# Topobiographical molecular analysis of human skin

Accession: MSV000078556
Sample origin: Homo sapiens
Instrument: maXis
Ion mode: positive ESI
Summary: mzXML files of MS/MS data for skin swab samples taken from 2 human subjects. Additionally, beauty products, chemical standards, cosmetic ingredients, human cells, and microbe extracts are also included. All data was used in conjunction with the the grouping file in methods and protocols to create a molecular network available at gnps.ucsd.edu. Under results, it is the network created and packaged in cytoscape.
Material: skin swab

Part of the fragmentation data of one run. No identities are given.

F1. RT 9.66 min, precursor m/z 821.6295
mass/charge: 115.076 115.111 117.089 118.092 131.105 173.153 175.133 176.131 203.166 231.196 233.175 289.237 290.241 307.248 347.273 349.255 405.321 523.383 581.427 706.504 727.505 728.007 728.515 817.610 818.116 818.952 819.262 820.081
relative abundance: 24 22 70 17 13 100 19 13 17 90 44 25 16 14 15 17 36 14 14 16 22 21 14 14 20 15 19 29

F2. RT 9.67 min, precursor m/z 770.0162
mass/charge: 178.086 242.060 252.271 253.255 264.266 265.265 307.158 395.799 543.344 572.534 590.544 599.925 721.564 727.507 728.012 728.506 728.760 729.012 735.506 737.000 743.499 744.001 744.469 745.479 749.510 754.602 767.482 767.555
relative abundance: 7 9 16 8 11 11 7 8 7 7 8 7 7 100 60 39 7 15 8 7 9 13 8 8 8 7 9 21

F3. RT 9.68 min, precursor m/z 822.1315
mass/charge: 115.077 115.111 117.092 157.120 159.135 173.154 175.133 231.195 232.196 233.175 234.176 249.206 283.269 289.237 291.216 292.217 347.281 349.261 350.269 395.302 465.337 727.499 728.013 728.519 729.001 819.114 820.078 820.591
relative abundance: 11 33 44 12 10 100 21 58 14 27 11 14 11 40 27 18 26 16 10 12 14 14 23 19 17 12 10 16

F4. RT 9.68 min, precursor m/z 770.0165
mass/charge: 116.081 173.155 197.140 243.175 264.268 282.296 572.538 590.574 636.899 685.941 714.019 714.544 727.508 728.009 728.504 729.022 729.554 735.489 736.796 743.048 743.482 743.931 744.480 745.470 748.907 752.603 766.596 768.454
relative abundance: 12 8 8 9 10 8 9 8 8 9 14 10 100 95 12 8 8 11 9 9 10 8 22 12 8 13 17 11

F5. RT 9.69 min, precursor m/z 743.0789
mass/charge: 115.113 117.090 174.160 231.195 233.173 241.191 261.210 289.237 298.735 326.241 388.273 701.214 714.039 714.539 715.052 715.537 717.012 725.501 739.049 739.549 739.979 740.051 740.234 740.380 740.554 740.881 741.059 741.565
relative abundance: 5 7 5 12 13 6 5 6 5 5 5 5 28 22 9 6 9 6 53 70 5 100 9 5 53 5 11 7

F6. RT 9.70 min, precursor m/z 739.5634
mass/charge: 115.112 117.090 173.153 174.156 231.193 289.244 735.492 735.997 736.495 736.567 736.997 737.070 737.498 737.569
relative abundance: 3 3 7 2 2 2 8 19 12 86 8 100 2 47

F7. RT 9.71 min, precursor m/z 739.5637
mass/charge: 115.111 117.091 173.153 231.195 714.540 728.551 735.494 735.996 736.495 736.570 736.999 737.068 737.500 737.570 738.000
relative abundance: 3 6 6 3 2 3 6 14 11 86 6 100 3 37 2

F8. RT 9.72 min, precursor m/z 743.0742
mass/charge: 115.109 117.092 173.151 185.136 214.155 231.193 233.174 243.175 269.718 270.218 289.230 291.213 301.211 301.719 330.242 342.894 347.277 405.317 429.293 463.344 545.361 621.425 673.509 739.044 739.542 740.046 740.546 741.047
relative abundance: 16 17 57 10 18 22 19 14 11 20 13 12 17 13 11 12 14 13 11 10 11 12 11 50 84 100 37 19

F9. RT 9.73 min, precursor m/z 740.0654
mass/charge: 115.111 117.091 118.098 173.154 175.128 714.036 714.539 728.055 728.551 735.996 736.495 736.565 736.996 737.069 737.501 737.570 738.071
relative abundance: 7 4 3 4 2 5 3 2 3 3 8 59 10 100 4 66 17

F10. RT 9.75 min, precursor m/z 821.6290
mass/charge: 115.077 115.111 117.091 173.153 174.155 175.132 176.135 203.167 231.194 232.197 233.175 249.205 289.234 290.238 291.220 293.230 347.275 349.258 365.281 407.294 463.361 465.348 523.379 524.401 581.420 727.502 727.998 821.620
relative abundance: 9 12 27 100 7 17 10 6 41 23 28 9 29 11 8 8 24 6 6 9 8 9 7 8 11 6 10 20

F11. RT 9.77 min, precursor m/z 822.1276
mass/charge: 115.110 117.091 173.152 174.156 175.133 231.195 232.200 233.172 289.236 291.216 299.737 307.244 328.273 347.277 348.278 349.257 350.255 365.291 386.296 407.304 639.471 677.492 706.518 728.009 728.508 736.000 755.548 820.600
relative abundance: 23 36 100 17 18 58 13 16 32 14 10 9 9 23 13 9 10 13 13 30 10 12 12 29 15 9 11 11

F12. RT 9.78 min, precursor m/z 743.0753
mass/charge: 115.112 117.091 173.152 174.157 212.180 233.174 272.206 283.262 337.263 505.333 563.375 566.552 679.466 714.040 714.541 715.040 716.057 716.516 717.528 739.046 739.546 739.877 740.049 740.228 740.548 740.874 741.047 741.555
relative abundance: 8 9 8 8 6 7 6 6 5 7 6 6 6 19 18 14 7 11 6 52 100 9 88 18 53 7 16 8

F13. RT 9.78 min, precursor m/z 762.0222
mass/charge: 116.082 184.073 209.227 249.057 250.065 269.255 283.263 301.229 472.752 585.236 727.505 727.681 728.011 728.507 729.017 729.513 729.715 733.990 735.476 735.801 741.999 742.504 742.999 744.985 757.993 758.090 758.565 759.077
relative abundance: 3 3 3 3 3 3 4 4 3 3 100 3 76 37 11 5 3 3 3 3 7 13 6 3 4 4 6 7

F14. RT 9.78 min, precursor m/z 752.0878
mass/charge: 108.083 116.113 117.089 159.132 160.144 173.155 175.134 176.136 231.197 232.169 233.164 289.234 301.225 327.758 423.983 572.517 714.036 714.547 727.505 728.522 742.087 743.040 748.063 748.564 749.068 749.550 749.610 750.584
relative abundance: 29 32 56 31 37 100 46 31 47 32 32 32 37 37 37 33 65 47 53 32 37 49 36 32 58 44 33 83

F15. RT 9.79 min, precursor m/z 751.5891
mass/charge: 115.109 117.090 137.109 157.129 173.154 175.132 231.189 255.155 289.164 289.233 369.287 427.313 429.284 484.338 487.324 568.560 714.540 715.049 716.057 727.525 743.062 743.559 744.058 747.527 748.539 749.054 749.503 749.559
relative abundance: 35 38 23 20 98 41 39 23 21 20 24 24 31 22 24 27 71 29 38 21 100 53 34 30 23 33 43 33

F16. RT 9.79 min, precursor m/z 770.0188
mass/charge: 98.060 111.092 117.088 163.073 262.252 263.257 280.259 300.246 571.342 572.537 590.545 591.559 608.562 727.505 728.007 728.510 729.009 729.491 735.497 735.998 736.496 737.020 744.485 744.983 752.602 753.616 761.997 766.597
relative abundance: 6 7 6 6 21 9 9 6 6 15 6 7 8 100 91 27 30 6 12 20 13 9 14 14 11 12 6 7

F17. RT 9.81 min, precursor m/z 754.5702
mass/charge: 115.111 117.092 173.153 174.156 175.132 227.206 231.194 232.199 233.177 289.231 714.033 714.558 715.041 727.508 728.007 728.507 729.010 743.055 743.559 744.058 750.501 751.095 751.294 751.436 751.571 751.989 752.072 752.575
relative abundance: 7 6 10 3 4 2 3 2 5 2 3 2 3 7 5 3 3 5 4 2 2 4 2 2 100 4 95 38

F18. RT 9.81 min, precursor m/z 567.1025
mass/charge: 115.113 117.089 173.151 175.134 214.152 231.193 233.170 243.177 272.195 273.197 301.713 322.913 342.247 429.272 559.429 559.760 561.075 561.416 561.747 562.732 563.054 563.396 565.102
relative abundance: 42 44 46 28 38 34 28 56 33 28 28 35 34 33 54 56 100 72 53 40 39 31 53

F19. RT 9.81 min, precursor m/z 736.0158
mass/charge: 115.112 117.091 173.152 231.197 233.171 724.501 725.003 728.055 728.549 733.015 733.517 734.018
relative abundance: 10 4 15 4 3 3 4 4 3 100 74 54

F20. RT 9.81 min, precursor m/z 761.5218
mass/charge: 97.912 124.999 126.001 172.054 231.125 261.219 402.934 440.390 579.590 690.629 706.169 726.935 727.030 727.506 728.010 728.127 728.510 729.009 729.508 741.998 742.991 757.536 758.029 758.521 758.564 759.061 759.223 759.567
relative abundance: 3 3 3 3 4 3 3 3 4 4 3 3 3 100 58 3 35 12 4 4 4 7 4 4 8 4 3 5

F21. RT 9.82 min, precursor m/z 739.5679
mass/charge: 115.075 115.111 117.091 173.153 175.130 231.194 233.175 714.033 714.540 728.047 728.562 735.495 735.996 736.495 736.566 736.997 737.068 737.495 737.569
relative abundance: 2 4 4 10 4 5 2 3 3 2 2 19 30 24 97 11 100 9 47

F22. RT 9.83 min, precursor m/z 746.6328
mass/charge: 115.111 117.091 173.154 174.156 175.136 214.155 231.192 233.171 243.175 254.281 261.204 266.285 267.287 269.720 284.294 285.300 289.234 291.213 298.740 327.760 566.552 567.554 584.559 585.565 586.565 587.576 603.533 743.977
relative abundance: 7 7 16 5 5 5 9 9 7 6 6 19 5 9 23 6 4 6 8 7 14 4 100 56 8 4 4 5

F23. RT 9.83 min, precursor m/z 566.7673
mass/charge: 117.089 157.102 173.153 174.157 175.131 185.133 214.153 231.196 233.175 243.173 272.196 272.703 298.737 299.242 480.339 559.428 559.764 561.076 561.411 561.743 562.086 562.731 563.063 563.396 565.100
relative abundance: 33 18 31 19 22 20 43 19 34 30 20 21 18 17 19 36 33 83 100 50 24 23 36 18 19

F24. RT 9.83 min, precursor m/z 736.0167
mass/charge: 115.112 117.090 173.153 174.156 175.132 231.195 233.173 503.296 724.504 725.005 725.506 732.535 733.017 733.518 734.019
relative abundance: 7 6 11 3 3 4 3 3 3 2 2 2 100 81 46

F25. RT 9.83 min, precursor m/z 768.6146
mass/charge: 116.116 173.157 175.132 185.132 231.195 233.176 243.178 697.513 708.014 727.505 728.005 728.513 729.008 734.486 735.489 735.882 735.988 736.500 742.998 743.482 744.468 744.968 745.987 765.510 765.582 766.089 766.534 766.588
relative abundance: 15 17 17 14 29 21 24 15 14 100 81 34 20 16 15 15 17 23 16 20 38 16 15 14 30 27 20 15

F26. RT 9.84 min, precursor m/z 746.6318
mass/charge: 115.071 115.112 117.091 173.152 175.132 231.194 233.175 241.202 254.283 261.203 266.284 269.719 270.218 284.296 285.299 289.237 291.217 298.740 327.759 405.319 566.551 567.554 584.561 585.563 586.566 743.051 743.478 746.624
relative abundance: 4 18 11 25 8 12 7 5 10 5 22 15 7 19 7 12 8 15 9 7 16 6 100 41 9 8 5 5

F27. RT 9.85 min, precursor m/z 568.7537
mass/charge: 115.111 117.088 173.153 175.132 185.135 231.196 243.174 269.720 272.194 289.234 298.742 301.217 330.235 371.240 429.282 559.757 561.078 561.412 561.744 562.082 563.062 565.432 566.752 567.088
relative abundance: 24 15 30 17 16 18 30 13 26 17 22 14 28 14 16 20 53 46 29 22 17 13 85 100

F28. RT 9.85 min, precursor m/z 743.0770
mass/charge: 115.112 117.090 173.153 175.132 231.195 233.174 266.281 284.297 289.240 298.735 300.290 548.536 566.550 567.552 584.559 585.558 603.532 714.054 715.042 739.049 739.542 739.886 740.045 740.224 740.548 740.893 741.225 741.537
relative abundance: 20 9 39 8 23 16 15 26 9 8 12 12 100 18 55 13 10 7 6 19 23 12 22 10 21 10 12 13

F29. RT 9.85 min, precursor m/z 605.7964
mass/charge: 115.110 117.090 173.153 214.151 231.197 233.176 243.182 273.168 298.734 327.759 438.994 597.953 598.122 598.455 598.790 598.959 599.450 599.770 600.102 600.437 601.425 601.770 603.793 604.131
relative abundance: 40 24 29 19 19 38 19 17 13 48 18 16 43 100 27 14 16 34 25 19 27 17 63 66

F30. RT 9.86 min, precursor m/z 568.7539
mass/charge: 115.111 117.090 173.152 214.155 231.196 233.175 243.175 269.719 272.196 272.698 291.219 298.739 299.241 301.217 305.210 342.259 359.760 388.280 559.757 561.078 561.415 561.747 562.729 563.069 563.397 565.768 566.754 567.088
relative abundance: 23 22 25 25 27 27 29 29 29 13 13 13 18 15 12 14 15 16 18 61 36 31 12 23 24 13 100 100

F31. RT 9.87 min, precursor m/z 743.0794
mass/charge: 115.111 117.091 173.154 174.152 175.130 231.197 233.173 266.285 269.717 284.293 298.738 300.290 330.239 407.293 548.540 566.551 567.552 584.558 585.561 603.538 739.055 739.551 739.886 740.049 740.221 740.558 740.881 741.546
relative abundance: 20 28 29 11 15 27 21 14 17 20 15 15 14 12 22 100 27 58 17 11 15 35 36 20 12 24 12 24

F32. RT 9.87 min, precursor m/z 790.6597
mass/charge: 173.152 215.155 231.195 252.267 254.283 264.269 265.255 270.278 275.130 282.277 283.285 289.236 300.288 360.262 403.240 610.577 611.582 628.588 628.746 629.592 630.597 727.508 757.036 773.639 781.540 787.589 788.085 788.603
relative abundance: 11 4 6 7 6 17 10 6 5 22 8 7 11 5 5 17 7 100 5 38 11 9 5 5 7 11 16 8

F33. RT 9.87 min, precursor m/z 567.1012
mass/charge: 115.111 117.090 173.153 175.133 214.155 231.196 233.174 241.200 243.175 269.719 272.195 285.864 298.743 301.218 322.910 327.759 330.237 371.240 429.285 559.423 559.758 560.097 561.077 561.411 561.749 562.077 562.725 565.436
relative abundance: 37 57 87 32 48 39 63 24 53 43 48 34 41 41 24 43 24 23 27 83 100 29 92 99 36 48 59 55

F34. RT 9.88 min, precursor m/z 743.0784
mass/charge: 115.110 117.090 173.153 175.132 231.195 233.173 269.717 270.220 284.293 289.236 291.216 298.739 299.243 301.217 327.761 347.274 356.783 566.549 584.559 714.028 739.045 739.550 739.885 740.047 740.214 740.553 740.883 741.055
relative abundance: 45 18 100 14 48 36 39 25 17 19 14 35 25 16 31 18 35 59 49 15 19 29 22 19 22 39 24 15

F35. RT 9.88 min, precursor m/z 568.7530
mass/charge: 115.112 117.091 173.153 214.155 231.194 233.173 243.175 269.718 272.198 330.238 347.277 400.298 429.280 487.326 561.080 561.410 561.746 562.079 562.725 563.065 565.443 566.753 567.090
relative abundance: 14 11 28 19 26 16 24 11 22 12 13 10 12 12 37 63 29 11 24 23 19 100 91

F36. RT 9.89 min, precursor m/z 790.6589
mass/charge: 185.140 214.154 233.172 252.269 254.285 264.266 265.260 269.719 270.276 282.279 283.281 298.739 300.287 323.839 389.247 403.226 592.581 610.581 628.586 629.589 630.595 756.531 757.028 769.491 771.318 787.589 788.083 789.089
relative abundance: 5 5 8 7 6 8 6 9 8 16 7 6 9 6 7 6 7 7 100 40 7 21 16 9 6 10 12 7

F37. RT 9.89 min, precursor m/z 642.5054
mass/charge: 115.109 117.091 173.149 174.159 175.132 177.135 233.175 234.174 254.958 299.761 301.224 339.292 445.315 538.422 573.103 636.814 637.152 637.478 637.805 637.840 638.471 638.804 638.967 639.130 639.482 639.543 640.445 640.946
relative abundance: 36 56 89 26 37 19 80 27 25 21 30 23 24 22 20 89 72 86 22 38 66 58 34 46 58 24 100 80

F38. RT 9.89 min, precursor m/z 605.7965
mass/charge: 115.111 117.090 173.152 175.129 227.200 233.173 241.203 255.235 272.201 298.737 301.118 301.214 339.249 342.255 446.335 597.958 598.121 598.456 598.786 599.117 599.771 600.114 600.442 600.779 601.452 603.795 604.042 604.126
relative abundance: 30 33 17 17 25 45 23 22 22 18 21 25 24 20 21 49 48 59 26 25 52 68 50 19 25 100 17 65

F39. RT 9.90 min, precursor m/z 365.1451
mass/charge: 107.973 109.063 119.085 158.962 162.044 201.157 217.096 333.742
relative abundance: 100 68 75 64 75 68 75 82

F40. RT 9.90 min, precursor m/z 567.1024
mass/charge: 115.111 117.092 173.153 174.159 185.135 214.153 233.178 243.174 269.720 272.197 289.235 298.739 301.214 305.211 322.904 330.237 356.785 414.826 487.321 559.424 559.755 561.077 561.416 561.745 562.729 563.061 563.398 565.097
relative abundance: 23 19 65 20 14 16 30 47 19 23 25 21 16 14 15 19 16 14 21 38 33 67 100 46 40 46 18 36

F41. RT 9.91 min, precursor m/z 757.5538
mass/charge: 115.111 173.154 184.072 231.195 753.579 754.050 754.552 755.055 755.555 756.052
relative abundance: 4 6 2 2 4 49 100 44 19 4

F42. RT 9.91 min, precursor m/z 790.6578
mass/charge: 173.151 184.074 191.057 193.115 219.172 247.050 264.268 282.282 283.277 386.715 592.563 610.576 611.581 621.419 628.585 629.590 630.591 712.444 716.504 756.522 757.517 764.509 765.011 771.014 771.526 772.021 787.585 788.086
relative abundance: 10 10 11 8 7 8 19 16 12 7 12 14 9 8 100 50 16 8 8 15 11 9 14 11 10 16 8 10

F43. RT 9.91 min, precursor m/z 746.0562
mass/charge: 115.111 117.090 173.152 174.158 175.134 184.072 231.194 232.200 233.174 250.198 269.719 272.696 289.236 298.741 299.241 308.242 327.759 330.238 347.286 566.553 584.562 603.530 727.502 743.060 743.193 743.561 744.059 744.507
relative abundance: 29 28 54 7 17 7 36 9 21 8 12 8 11 17 8 8 24 9 7 19 9 9 7 100 7 89 52 9

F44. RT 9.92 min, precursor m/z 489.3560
mass/charge: 115.111 173.151 187.126 193.117 194.107 201.120 203.111 213.079 225.816 226.153 232.129 233.173 261.152 269.720 289.132 329.165 337.202 347.173 348.219 355.211 377.237 387.206 405.213 446.764 483.334 483.670 487.376 487.819
relative abundance: 91 40 39 38 29 28 91 31 65 46 49 33 52 30 43 27 36 40 35 41 33 29 41 29 35 65 100 29

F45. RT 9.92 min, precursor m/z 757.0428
mass/charge: 117.087 173.153 184.071 214.153 231.199 309.693 338.213 347.176 371.243 487.320 706.470 724.493 724.997 725.503 733.005 735.491 735.993 736.485 752.583 753.080 753.475 753.521 753.571 753.947 754.050 754.461 754.552 755.054
relative abundance: 3 8 3 3 2 2 4 4 2 2 3 10 8 4 2 5 9 3 4 6 3 5 8 3 100 2 91 41
